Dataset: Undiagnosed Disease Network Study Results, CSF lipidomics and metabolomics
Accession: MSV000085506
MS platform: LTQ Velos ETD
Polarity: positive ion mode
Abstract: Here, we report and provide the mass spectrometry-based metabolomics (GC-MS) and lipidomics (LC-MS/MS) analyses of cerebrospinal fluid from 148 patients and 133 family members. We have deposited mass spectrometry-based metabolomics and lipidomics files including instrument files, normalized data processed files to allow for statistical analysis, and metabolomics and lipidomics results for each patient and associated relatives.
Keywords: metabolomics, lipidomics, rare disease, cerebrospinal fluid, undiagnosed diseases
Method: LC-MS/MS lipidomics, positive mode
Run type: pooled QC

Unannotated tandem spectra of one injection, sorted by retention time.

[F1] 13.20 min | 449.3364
99.1383 / 196; 141.1440 / 293; 142.1876 / 273; 290.2278 / 266; 291.2178 / 546; 329.0757 / 176; 364.9305 / 171; 375.2265 / 148; 389.1971 / 370; 391.0649 / 485; 413.1057 / 268; 431.3383 / 999; 432.1865 / 180; 449.3302 / 752

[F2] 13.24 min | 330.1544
145.1364 / 176; 186.1253 / 999; 201.2581 / 159; 207.1934 / 652; 238.2933 / 210; 270.2422 / 663; 271.1926 / 280; 272.0796 / 155; 273.0084 / 156; 293.1393 / 234; 295.1068 / 165; 311.0569 / 167; 312.1272 / 909; 313.2542 / 448

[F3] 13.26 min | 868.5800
588.3892 / 124; 604.3448 / 162; 650.3962 / 494; 752.8345 / 117; 783.0968 / 231; 784.1728 / 236; 808.2991 / 214; 809.4515 / 126; 810.5269 / 999; 811.2756 / 134; 822.6396 / 83; 832.8674 / 79; 850.4214 / 199; 851.6792 / 151

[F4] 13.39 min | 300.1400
166.1258 / 90; 168.1497 / 38; 199.0999 / 102; 214.9050 / 93; 226.1791 / 71; 239.1001 / 45; 241.1547 / 79; 241.9204 / 119; 258.0127 / 37; 265.3052 / 62; 270.0568 / 85; 281.2177 / 40; 282.3287 / 346; 283.2325 / 999

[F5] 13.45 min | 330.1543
145.0896 / 212; 148.1004 / 127; 186.1453 / 815; 207.2299 / 574; 245.1276 / 102; 268.2964 / 374; 269.2755 / 222; 270.3107 / 999; 271.8939 / 359; 288.2222 / 125; 293.9478 / 107; 311.3037 / 193; 312.2985 / 369; 313.1304 / 303

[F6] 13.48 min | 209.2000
69.0240 / 12; 135.1326 / 24; 139.1808 / 174; 149.0142 / 972; 153.0990 / 38; 165.1246 / 14; 166.2179 / 32; 167.0640 / 576; 170.0063 / 11; 177.1847 / 12; 181.2324 / 33; 191.1400 / 999

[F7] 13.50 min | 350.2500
86.1117 / 33; 115.0191 / 34; 143.0475 / 58; 144.0988 / 61; 159.1666 / 14; 171.0895 / 999; 189.1719 / 15; 217.1786 / 17; 218.1151 / 944; 265.1340 / 11; 273.2816 / 11; 290.0389 / 10; 332.1804 / 43

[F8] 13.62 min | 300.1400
81.0865 / 104; 212.2346 / 103; 214.9862 / 250; 223.1936 / 83; 229.1820 / 99; 240.0761 / 248; 240.9518 / 364; 245.1158 / 130; 254.2057 / 211; 258.1300 / 98; 271.2653 / 117; 272.2916 / 108; 282.0452 / 122; 283.2274 / 999

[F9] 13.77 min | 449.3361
141.1787 / 714; 142.1283 / 551; 149.1423 / 451; 289.3569 / 246; 290.1877 / 305; 291.1858 / 362; 308.1441 / 205; 309.3287 / 320; 363.7408 / 272; 388.9537 / 522; 391.2625 / 191; 416.6512 / 284; 431.3906 / 999; 432.4314 / 563

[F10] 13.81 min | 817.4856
203.0851 / 13; 264.9318 / 34; 282.9576 / 999; 535.4570 / 300; 547.2282 / 29; 557.4332 / 270; 575.4245 / 45; 609.2862 / 15; 799.4286 / 22

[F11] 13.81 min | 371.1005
106.0863 / 22; 133.0858 / 18; 149.0448 / 90; 164.8288 / 11; 223.0628 / 18; 266.9987 / 999; 268.2623 / 14; 268.9770 / 36; 281.0505 / 183; 285.0094 / 978; 299.0623 / 64; 339.0378 / 39; 353.2978 / 10; 355.0699 / 612

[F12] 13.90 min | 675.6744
90.9252 / 38; 91.9457 / 40; 145.1375 / 45; 146.0834 / 39; 184.0730 / 999; 185.0770 / 316; 186.0766 / 92; 321.3130 / 112; 329.7760 / 39; 338.3414 / 317; 396.4535 / 50; 503.4727 / 42; 553.0446 / 41; 649.8200 / 41

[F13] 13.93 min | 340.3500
135.1318 / 25; 150.1688 / 38; 164.1773 / 28; 213.2664 / 34; 255.2894 / 46; 256.3232 / 34; 269.2903 / 44; 283.2983 / 32; 284.3103 / 37; 304.3705 / 373; 305.3478 / 476; 321.7029 / 46; 322.3425 / 770; 323.3244 / 999

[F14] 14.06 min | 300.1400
214.9433 / 255; 226.2253 / 87; 240.1326 / 127; 241.0505 / 203; 242.0040 / 83; 245.0774 / 191; 245.9003 / 93; 254.7554 / 122; 260.0572 / 72; 262.7657 / 104; 265.1559 / 110; 281.0253 / 68; 282.1695 / 505; 283.1333 / 999

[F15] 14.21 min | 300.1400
168.1279 / 25; 199.1846 / 61; 214.9250 / 43; 240.1262 / 50; 240.9538 / 88; 243.0782 / 23; 245.1040 / 45; 259.1173 / 29; 265.2277 / 27; 269.1665 / 33; 281.2403 / 26; 282.3058 / 73; 283.1968 / 310; 300.1425 / 999

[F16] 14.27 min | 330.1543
145.1011 / 286; 186.0750 / 596; 207.2259 / 301; 244.7810 / 133; 256.3121 / 122; 258.1541 / 206; 268.3066 / 497; 269.3253 / 183; 270.1447 / 999; 270.9425 / 209; 272.1276 / 169; 311.3065 / 181; 312.2203 / 571; 313.1947 / 458

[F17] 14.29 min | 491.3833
270.2966 / 257; 371.2384 / 645; 405.8190 / 368; 406.9456 / 387; 409.2143 / 260; 431.0920 / 685; 432.1138 / 431; 433.1452 / 948; 435.1671 / 999; 455.3146 / 558; 472.6944 / 609; 474.4993 / 257; 482.8563 / 654; 483.4841 / 370

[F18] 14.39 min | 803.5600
203.1568 / 60; 204.1375 / 38; 219.1314 / 999; 220.1386 / 833; 221.1537 / 207; 505.1694 / 17; 560.9730 / 33; 562.1225 / 32; 616.9370 / 14; 674.2925 / 20; 729.5370 / 55; 730.4111 / 124; 784.8846 / 78; 786.3371 / 823

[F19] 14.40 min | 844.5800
505.3368 / 447; 506.3398 / 522; 582.0679 / 857; 626.2908 / 803; 644.3669 / 999; 726.2605 / 422; 759.3380 / 674; 760.1400 / 491; 786.4676 / 300; 787.1406 / 334; 788.1485 / 380; 825.6036 / 766; 826.8840 / 999; 835.6322 / 441

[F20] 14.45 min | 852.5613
552.4090 / 87; 634.2477 / 260; 634.9853 / 55; 639.5606 / 142; 765.4167 / 999; 768.1075 / 79; 778.4503 / 122; 792.2086 / 63; 793.2990 / 56; 795.4124 / 90; 796.4639 / 163; 808.5280 / 160; 834.4808 / 479; 835.6038 / 114

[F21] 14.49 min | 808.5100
152.0068 / 72; 153.0106 / 8; 219.1745 / 39; 220.1776 / 25; 241.1565 / 36; 242.1597 / 23; 370.1736 / 141; 371.1769 / 134; 372.1799 / 44; 588.3410 / 33; 589.3446 / 103; 590.3474 / 86; 808.5145 / 999

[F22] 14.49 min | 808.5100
241.1401 / 81; 242.1308 / 58; 370.2043 / 424; 371.1895 / 401; 372.1700 / 109; 588.4136 / 358; 589.3956 / 999; 590.3588 / 671

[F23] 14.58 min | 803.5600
203.1552 / 67; 204.2201 / 27; 219.1651 / 999; 220.1361 / 769; 221.2211 / 159; 561.3744 / 15; 562.2460 / 36; 673.6515 / 19; 729.5710 / 36; 730.4335 / 106; 784.1151 / 16; 785.0320 / 81; 786.4162 / 759; 787.0814 / 26

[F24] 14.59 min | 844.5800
408.2634 / 165; 468.3458 / 124; 487.4681 / 112; 608.5111 / 150; 626.5895 / 128; 660.0344 / 101; 744.2330 / 123; 759.3291 / 335; 784.5233 / 183; 786.2205 / 232; 787.2541 / 128; 788.5169 / 195; 826.6345 / 298; 844.5800 / 999

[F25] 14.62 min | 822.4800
386.1975 / 155; 518.1262 / 35; 548.2761 / 54; 588.3211 / 67; 604.2852 / 999; 737.0916 / 91; 762.5202 / 44; 763.7836 / 137; 764.7493 / 104; 766.4353 / 488; 794.5597 / 294; 803.9396 / 34; 804.6085 / 74; 805.5774 / 45

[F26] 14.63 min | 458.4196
156.1474 / 70; 174.1521 / 583; 325.3055 / 999; 440.4089 / 104; 441.3359 / 24; 458.4253 / 812

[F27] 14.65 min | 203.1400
115.0937 / 56; 119.1520 / 246; 121.0899 / 39; 143.0990 / 999; 161.1373 / 108; 162.0690 / 303; 170.1071 / 110; 171.1243 / 49; 183.0952 / 147; 185.2061 / 399; 186.9767 / 70; 188.1799 / 49

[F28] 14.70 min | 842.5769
486.0878 / 172; 535.2492 / 188; 663.4917 / 203; 737.0840 / 164; 757.1256 / 999; 779.2430 / 229; 782.5455 / 165; 783.3226 / 202; 784.4697 / 427; 806.1989 / 173; 807.6470 / 169; 813.4785 / 165; 816.8411 / 438; 824.7301 / 673

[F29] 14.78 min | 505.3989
371.1090 / 131; 385.2239 / 201; 407.2877 / 787; 420.8791 / 342; 444.9655 / 256; 445.9694 / 175; 447.0076 / 302; 447.9278 / 149; 470.0039 / 128; 471.9042 / 125; 487.3576 / 999; 488.3022 / 781; 496.7043 / 935; 497.4826 / 423

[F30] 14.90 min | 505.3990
237.0634 / 103; 385.2283 / 260; 407.2409 / 237; 420.1918 / 198; 420.8885 / 226; 445.0236 / 292; 446.0612 / 171; 447.3716 / 321; 463.3306 / 109; 469.3511 / 170; 487.3561 / 466; 488.2536 / 595; 496.9630 / 999; 505.4031 / 965

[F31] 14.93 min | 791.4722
120.9660 / 143; 195.0408 / 183; 268.0215 / 57; 389.3070 / 71; 390.3118 / 71; 402.2348 / 90; 433.2707 / 999; 439.1273 / 389; 495.1902 / 469; 509.2587 / 67; 510.2646 / 90; 518.3054 / 53; 525.7715 / 50; 791.4668 / 211

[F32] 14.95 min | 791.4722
402.1944 / 22; 403.3132 / 13; 433.4193 / 20; 491.1004 / 19; 509.2919 / 52; 510.4009 / 59; 665.5598 / 19; 706.4462 / 40; 730.9539 / 24; 733.4619 / 999; 747.4453 / 14; 773.5248 / 34; 774.5623 / 41; 780.1058 / 13

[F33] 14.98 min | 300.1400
119.9527 / 72; 168.1017 / 70; 199.1185 / 75; 215.0897 / 57; 240.0103 / 309; 241.0346 / 67; 242.1371 / 253; 245.2245 / 154; 254.2449 / 187; 257.9402 / 65; 259.0687 / 127; 264.3239 / 113; 282.2992 / 999; 283.1944 / 472

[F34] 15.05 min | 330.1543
145.1242 / 262; 170.9447 / 169; 176.1662 / 114; 185.9887 / 999; 197.1179 / 115; 207.2217 / 586; 258.2347 / 214; 269.2434 / 267; 270.2477 / 848; 271.0269 / 131; 272.2190 / 244; 274.1585 / 174; 312.1281 / 798; 313.2423 / 456

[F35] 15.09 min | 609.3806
107.0499 / 52; 135.0801 / 125; 138.0285 / 49; 185.9156 / 54; 204.9825 / 56; 307.1071 / 157; 327.0674 / 70; 343.1934 / 57; 358.6675 / 63; 363.1718 / 999; 383.1196 / 67; 419.2326 / 145; 456.3093 / 58; 565.2687 / 60

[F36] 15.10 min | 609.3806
363.2515 / 306; 419.2015 / 901; 469.3142 / 92; 474.5725 / 113; 475.3842 / 999; 548.6738 / 105; 549.3804 / 159; 550.9583 / 214; 553.2642 / 297; 565.2126 / 89; 573.0859 / 81; 590.4869 / 122; 591.3425 / 242; 592.4290 / 249

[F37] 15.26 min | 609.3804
355.0605 / 221; 463.3125 / 189; 469.2484 / 210; 470.4328 / 392; 475.2959 / 448; 523.3673 / 357; 549.1546 / 656; 551.0920 / 999; 552.1074 / 379; 573.1385 / 444; 590.7341 / 374; 591.5496 / 556; 592.3983 / 799; 601.2144 / 237

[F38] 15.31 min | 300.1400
81.0975 / 236; 153.1319 / 213; 171.1799 / 101; 184.1833 / 83; 232.0816 / 269; 238.8741 / 95; 240.1740 / 480; 241.0812 / 398; 244.0256 / 134; 255.2402 / 107; 258.0854 / 126; 263.8912 / 237; 282.2521 / 133; 283.3562 / 999

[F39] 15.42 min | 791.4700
120.9656 / 83; 184.0720 / 31; 383.2545 / 29; 384.2602 / 43; 419.2610 / 36; 430.2704 / 102; 431.2704 / 63; 439.1272 / 313; 481.2322 / 119; 482.2363 / 135; 495.1905 / 663; 607.4111 / 999; 733.4194 / 369; 791.4643 / 192

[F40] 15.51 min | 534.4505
186.0767 / 90; 417.0558 / 69; 449.0130 / 225; 449.9718 / 97; 473.7407 / 82; 474.7045 / 258; 476.0055 / 142; 476.7099 / 202; 498.1633 / 103; 499.2581 / 83; 516.3254 / 306; 517.4464 / 413; 522.6885 / 73; 534.4561 / 999

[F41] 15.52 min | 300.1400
108.0379 / 60; 135.0135 / 87; 160.1035 / 50; 212.2430 / 83; 217.2752 / 56; 225.1555 / 90; 241.0205 / 160; 242.0175 / 146; 244.2831 / 49; 245.1487 / 43; 264.1415 / 57; 281.1096 / 64; 282.2656 / 340; 283.2412 / 999

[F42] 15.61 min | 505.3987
359.1923 / 494; 375.0851 / 363; 385.4097 / 267; 420.9671 / 196; 432.0220 / 255; 445.2759 / 405; 445.9399 / 205; 447.1330 / 368; 461.3387 / 175; 487.4987 / 999; 488.4561 / 479; 489.0850 / 338; 497.3358 / 677; 505.4050 / 774

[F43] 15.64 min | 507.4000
225.0260 / 195; 253.1347 / 304; 384.4715 / 523; 387.2149 / 167; 395.1914 / 249; 447.1966 / 343; 448.2945 / 626; 449.1130 / 429; 462.5601 / 164; 471.2706 / 418; 477.3429 / 170; 489.3194 / 999; 490.2232 / 232; 499.0283 / 235

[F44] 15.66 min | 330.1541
170.9970 / 192; 186.0891 / 999; 203.2115 / 174; 207.1328 / 771; 244.8231 / 271; 256.3082 / 372; 268.2917 / 853; 269.2028 / 321; 270.1862 / 956; 270.9998 / 294; 272.1700 / 237; 311.1855 / 192; 312.2220 / 726; 313.2679 / 328

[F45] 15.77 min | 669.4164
181.0261 / 171; 283.1079 / 104; 283.2639 / 127; 313.1194 / 317; 369.1821 / 999; 443.1638 / 88; 499.2391 / 921; 500.2430 / 187; 555.3024 / 668; 556.3069 / 200; 557.2041 / 481; 611.3659 / 107; 613.2676 / 866; 614.2747 / 174

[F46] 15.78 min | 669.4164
369.3049 / 84; 470.3932 / 37; 553.4516 / 20; 557.2842 / 79; 584.2928 / 90; 585.1846 / 32; 587.2518 / 24; 606.3661 / 57; 609.0480 / 37; 610.1812 / 21; 611.4617 / 422; 613.3058 / 999; 633.2031 / 33; 651.5798 / 51

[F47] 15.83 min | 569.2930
345.0442 / 12; 401.1068 / 182; 457.1689 / 999; 513.2314 / 148

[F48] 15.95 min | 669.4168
152.9813 / 68; 181.0256 / 157; 208.0042 / 152; 283.1085 / 114; 293.8873 / 69; 313.1184 / 226; 344.6769 / 70; 369.1823 / 999; 391.1183 / 75; 499.2338 / 126; 500.3408 / 73; 549.2931 / 72; 557.2050 / 369; 613.2685 / 904

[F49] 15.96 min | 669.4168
369.1960 / 75; 553.0103 / 21; 557.2279 / 66; 584.2261 / 19; 587.5676 / 21; 606.4291 / 22; 609.1083 / 31; 611.3759 / 72; 613.2744 / 999; 630.9175 / 19; 633.2047 / 22; 650.6931 / 35; 651.4612 / 84; 659.8548 / 20

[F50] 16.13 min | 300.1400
199.1178 / 354; 214.8792 / 299; 225.2598 / 146; 240.1618 / 225; 241.0065 / 392; 242.2985 / 189; 245.0995 / 220; 256.1014 / 197; 259.1549 / 143; 264.2052 / 119; 277.0427 / 179; 280.0067 / 196; 282.2055 / 623; 283.0146 / 999

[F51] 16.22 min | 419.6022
100.1118 / 999; 101.1154 / 16; 119.1289 / 111; 415.8826 / 27

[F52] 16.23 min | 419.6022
100.0856 / 999; 119.1295 / 51; 149.0681 / 44; 275.1534 / 97; 293.2209 / 26

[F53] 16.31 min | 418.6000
100.1119 / 999; 347.1496 / 76

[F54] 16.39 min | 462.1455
96.9654 / 45; 147.0652 / 58; 149.0449 / 209; 194.1589 / 59; 286.2754 / 42; 341.0169 / 356; 342.0176 / 999; 359.0276 / 170; 360.0285 / 487; 430.0884 / 257; 453.2274 / 54; 458.9723 / 48

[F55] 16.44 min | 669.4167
369.2917 / 17; 413.3225 / 28; 472.5236 / 29; 557.2245 / 18; 605.3962 / 26; 606.4397 / 27; 609.5471 / 20; 611.3873 / 999; 612.2585 / 29; 613.3397 / 482; 624.4443 / 28; 633.2221 / 30; 651.3257 / 73; 652.1732 / 33

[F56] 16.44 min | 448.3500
115.9499 / 71; 147.0639 / 110; 149.0231 / 999; 149.0453 / 101; 150.0267 / 405; 151.0405 / 71; 164.9765 / 62; 342.0168 / 207; 343.0164 / 343; 344.0147 / 840; 361.0276 / 165; 362.0251 / 358; 374.8924 / 64; 441.9213 / 66

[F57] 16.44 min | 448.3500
85.0957 / 122; 86.0945 / 31; 99.0726 / 107; 100.0394 / 37; 141.0763 / 384; 142.1090 / 201; 149.0267 / 56; 289.1155 / 298; 290.1045 / 430; 307.1876 / 74; 308.1524 / 127; 343.9884 / 34; 431.1077 / 66; 432.0642 / 999

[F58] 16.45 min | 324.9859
151.0948 / 113; 169.0608 / 106; 170.9499 / 114; 179.0923 / 153; 241.2749 / 174; 251.2506 / 201; 261.1936 / 157; 264.9097 / 926; 267.2441 / 134; 283.1996 / 106; 286.9694 / 100; 289.2769 / 115; 293.1590 / 197; 307.2288 / 999

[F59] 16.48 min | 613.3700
443.1732 / 10; 444.1800 / 78; 445.1832 / 87; 499.2400 / 53; 500.2429 / 455; 501.2455 / 999; 556.3041 / 59; 557.3085 / 270; 613.3712 / 22

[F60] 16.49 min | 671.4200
541.3842 / 51; 552.8866 / 59; 559.4631 / 70; 585.3682 / 67; 586.1311 / 115; 610.8702 / 64; 611.6510 / 105; 612.4988 / 999; 613.3823 / 331; 614.3660 / 181; 615.3477 / 96; 634.9629 / 55; 652.6906 / 68; 653.6268 / 150

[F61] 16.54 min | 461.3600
83.1022 / 67; 85.1119 / 372; 99.0999 / 450; 113.1021 / 80; 149.0442 / 69; 154.0709 / 19; 155.1625 / 649; 167.0770 / 24; 288.1242 / 57; 289.1254 / 999; 302.3489 / 92; 303.1902 / 762; 307.1976 / 345; 321.1310 / 285

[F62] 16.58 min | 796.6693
165.0310 / 18; 166.0374 / 18; 195.0417 / 197; 196.0478 / 383; 246.0998 / 18; 384.0719 / 19; 440.1340 / 469; 441.1385 / 26; 495.5168 / 54; 496.1969 / 329; 496.5217 / 999; 497.2000 / 25; 740.6053 / 12

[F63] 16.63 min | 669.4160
325.1036 / 37; 356.9295 / 34; 369.2750 / 93; 483.4632 / 63; 539.3188 / 31; 551.1796 / 54; 557.3082 / 57; 584.8727 / 53; 587.0801 / 34; 606.3555 / 68; 611.4198 / 539; 613.3383 / 999; 649.1435 / 42; 651.3441 / 104

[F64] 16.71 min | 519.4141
401.1389 / 162; 403.2018 / 155; 433.8625 / 128; 435.0062 / 281; 437.0490 / 105; 459.1989 / 469; 460.6505 / 360; 461.3442 / 284; 477.2453 / 238; 483.3104 / 291; 484.1125 / 160; 501.3871 / 999; 502.2350 / 526; 510.6984 / 370

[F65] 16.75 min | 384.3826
100.1127 / 110; 118.1346 / 7; 311.2993 / 484; 384.3807 / 999

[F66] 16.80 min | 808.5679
184.0132 / 206; 222.0407 / 46; 537.2222 / 159; 606.3614 / 48; 620.6681 / 59; 621.4075 / 273; 634.4116 / 39; 648.5610 / 189; 649.4469 / 638; 650.3921 / 999; 666.3923 / 235; 678.4377 / 127; 694.4481 / 64; 762.5684 / 143

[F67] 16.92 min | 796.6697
165.0312 / 17; 166.0376 / 14; 195.0417 / 188; 196.0478 / 388; 246.0999 / 20; 384.0715 / 17; 440.1341 / 448; 441.1390 / 24; 495.5172 / 52; 496.1970 / 336; 496.5219 / 999; 497.2006 / 22; 740.6074 / 12

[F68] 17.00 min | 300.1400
99.0867 / 147; 108.0742 / 228; 199.1214 / 175; 202.1018 / 113; 214.7986 / 657; 216.9354 / 118; 237.1873 / 112; 240.0786 / 296; 241.0323 / 336; 242.0117 / 262; 258.9375 / 299; 263.9986 / 296; 281.7591 / 393; 283.2761 / 999

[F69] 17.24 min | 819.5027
95.9331 / 29; 140.9839 / 33; 178.8983 / 34; 184.0736 / 148; 195.0413 / 216; 218.2193 / 43; 316.2310 / 34; 351.9595 / 38; 439.1275 / 328; 461.3021 / 999; 495.1894 / 467; 573.3174 / 32; 761.4435 / 71

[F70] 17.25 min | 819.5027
461.3662 / 25; 509.3477 / 10; 703.4371 / 11; 734.3475 / 12; 759.2442 / 31; 761.4577 / 999; 762.3105 / 19; 800.7111 / 10; 801.6220 / 22

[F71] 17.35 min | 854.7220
184.0738 / 30; 314.1267 / 49; 370.1878 / 58; 440.1342 / 332; 441.1395 / 47; 482.5096 / 38; 496.1965 / 705; 497.1994 / 126; 614.5976 / 31; 669.6428 / 35; 670.6622 / 999; 671.6655 / 218; 796.6725 / 84; 797.6777 / 30

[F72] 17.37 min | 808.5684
184.0348 / 480; 222.0648 / 127; 477.3117 / 69; 478.3162 / 51; 537.2969 / 502; 606.4011 / 140; 620.7290 / 185; 621.4487 / 709; 622.4956 / 70; 648.4663 / 110; 649.4892 / 271; 650.4548 / 999; 666.4543 / 539; 762.5862 / 371

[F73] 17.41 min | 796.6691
182.0322 / 61; 284.1158 / 18; 313.1195 / 32; 314.1260 / 148; 369.1823 / 81; 370.1887 / 133; 440.1341 / 495; 441.1387 / 27; 482.5060 / 192; 496.1965 / 570; 497.1997 / 40; 614.6000 / 41; 669.6515 / 20; 670.6624 / 999

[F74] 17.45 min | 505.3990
320.9958 / 148; 375.1374 / 210; 403.7099 / 159; 404.7282 / 170; 417.0578 / 303; 447.2357 / 207; 448.2557 / 259; 459.6893 / 164; 471.4045 / 141; 486.3059 / 171; 487.3969 / 823; 488.3832 / 673; 496.8770 / 999; 497.6073 / 412

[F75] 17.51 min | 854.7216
448.2951 / 55; 492.2677 / 140; 584.1498 / 214; 628.2508 / 74; 670.6901 / 28; 740.6286 / 64; 741.5654 / 26; 774.4708 / 36; 794.4330 / 76; 795.5400 / 88; 796.6279 / 999; 802.4134 / 81; 836.4589 / 28; 837.6037 / 105

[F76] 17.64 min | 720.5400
124.9997 / 19; 184.0731 / 999; 185.0767 / 239; 186.0773 / 102

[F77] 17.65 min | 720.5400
184.0492 / 999; 185.0380 / 262; 186.0817 / 107; 511.3499 / 14; 596.6519 / 14; 604.8899 / 12; 635.1368 / 27; 660.4388 / 14; 661.1396 / 18; 661.9478 / 23; 662.9593 / 19; 685.5073 / 15; 702.5351 / 22; 703.3645 / 23

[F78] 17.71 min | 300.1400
85.0240 / 224; 117.1096 / 251; 165.1546 / 169; 170.2122 / 328; 180.9016 / 172; 185.1007 / 233; 215.0070 / 500; 223.1047 / 457; 240.0163 / 419; 242.2704 / 514; 253.0375 / 653; 258.1998 / 630; 280.8940 / 203; 283.2941 / 999

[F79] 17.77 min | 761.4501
147.1168 / 20; 179.0466 / 22; 181.0260 / 118; 195.0416 / 21; 209.0574 / 19; 283.1090 / 34; 313.1197 / 241; 369.1823 / 228; 383.0661 / 23; 439.1281 / 612; 447.2865 / 228; 495.1907 / 643; 579.3809 / 40; 635.4429 / 999

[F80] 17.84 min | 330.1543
130.0961 / 196; 145.1876 / 348; 186.1722 / 999; 207.0888 / 486; 238.2245 / 274; 268.3131 / 868; 269.2708 / 308; 270.2939 / 881; 270.9997 / 302; 272.0114 / 202; 274.2384 / 189; 311.3032 / 288; 312.2179 / 919; 313.3404 / 310

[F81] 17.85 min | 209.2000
121.0571 / 27; 122.0544 / 14; 132.9963 / 11; 135.1717 / 15; 139.0883 / 260; 145.0344 / 16; 148.9986 / 999; 151.1835 / 21; 152.1414 / 13; 153.1863 / 49; 167.0755 / 443; 173.1813 / 18; 182.1845 / 320; 191.0535 / 952

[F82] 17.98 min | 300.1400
106.0129 / 108; 187.2371 / 62; 211.0408 / 205; 215.0294 / 180; 238.1826 / 61; 240.0296 / 182; 241.0240 / 163; 244.2378 / 54; 245.1468 / 137; 254.2049 / 77; 261.8769 / 58; 265.0898 / 72; 282.3297 / 398; 283.3124 / 999

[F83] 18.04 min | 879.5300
579.4071 / 999; 613.2306 / 121; 669.3212 / 316; 823.4091 / 328

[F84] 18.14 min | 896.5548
596.4029 / 172; 725.6079 / 300; 726.5426 / 344; 728.5004 / 131; 810.9772 / 143; 811.6707 / 269; 828.6032 / 100; 836.3280 / 271; 838.3535 / 999; 839.5131 / 317; 840.4137 / 515; 860.4482 / 150; 878.6481 / 217; 879.5674 / 162

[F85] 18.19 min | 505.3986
225.1595 / 69; 281.2768 / 78; 283.1972 / 74; 371.0836 / 120; 377.7708 / 75; 423.2345 / 72; 445.2193 / 154; 446.2931 / 106; 449.4146 / 106; 475.2175 / 97; 487.4981 / 321; 488.3832 / 246; 495.5560 / 80; 496.9537 / 999

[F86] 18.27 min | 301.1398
131.0231 / 189; 170.8661 / 207; 189.1413 / 153; 222.2141 / 149; 228.2250 / 172; 241.1590 / 806; 245.0598 / 708; 259.1794 / 155; 283.2568 / 999

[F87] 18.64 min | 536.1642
147.0658 / 199; 149.0449 / 333; 167.0554 / 25; 221.0845 / 130; 223.0637 / 93; 281.0512 / 999; 299.0619 / 422; 326.9661 / 142; 341.0180 / 163; 344.9767 / 100; 355.0703 / 24; 359.0288 / 68; 415.0370 / 430; 503.1080 / 26

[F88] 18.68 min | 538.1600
281.0502 / 84; 282.0741 / 45; 283.0647 / 104; 298.9817 / 18; 301.1022 / 18; 504.2682 / 23; 505.1039 / 372; 521.0931 / 999; 521.7910 / 21

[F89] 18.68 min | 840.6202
146.9816 / 327; 162.1478 / 71; 258.1806 / 61; 478.3285 / 260; 526.3277 / 999; 548.8594 / 62; 550.4873 / 123; 572.4706 / 207; 621.4832 / 105; 696.4679 / 99; 730.8163 / 62; 757.7479 / 85; 780.5708 / 107; 799.9865 / 67

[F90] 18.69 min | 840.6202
478.2898 / 158; 526.3740 / 502; 584.2657 / 58; 655.5891 / 125; 712.4590 / 29; 755.5207 / 724; 756.2783 / 33; 780.5538 / 223; 781.4472 / 141; 782.5721 / 999; 793.6683 / 76; 804.5430 / 236; 805.6064 / 118; 823.5346 / 40

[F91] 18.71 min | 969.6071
189.0310 / 28; 241.0617 / 13; 245.0936 / 121; 281.2475 / 39; 301.1557 / 19; 311.2578 / 195; 401.2079 / 227; 478.3284 / 10; 526.3255 / 13; 527.3250 / 11; 611.4060 / 999; 612.4111 / 103; 701.3583 / 22
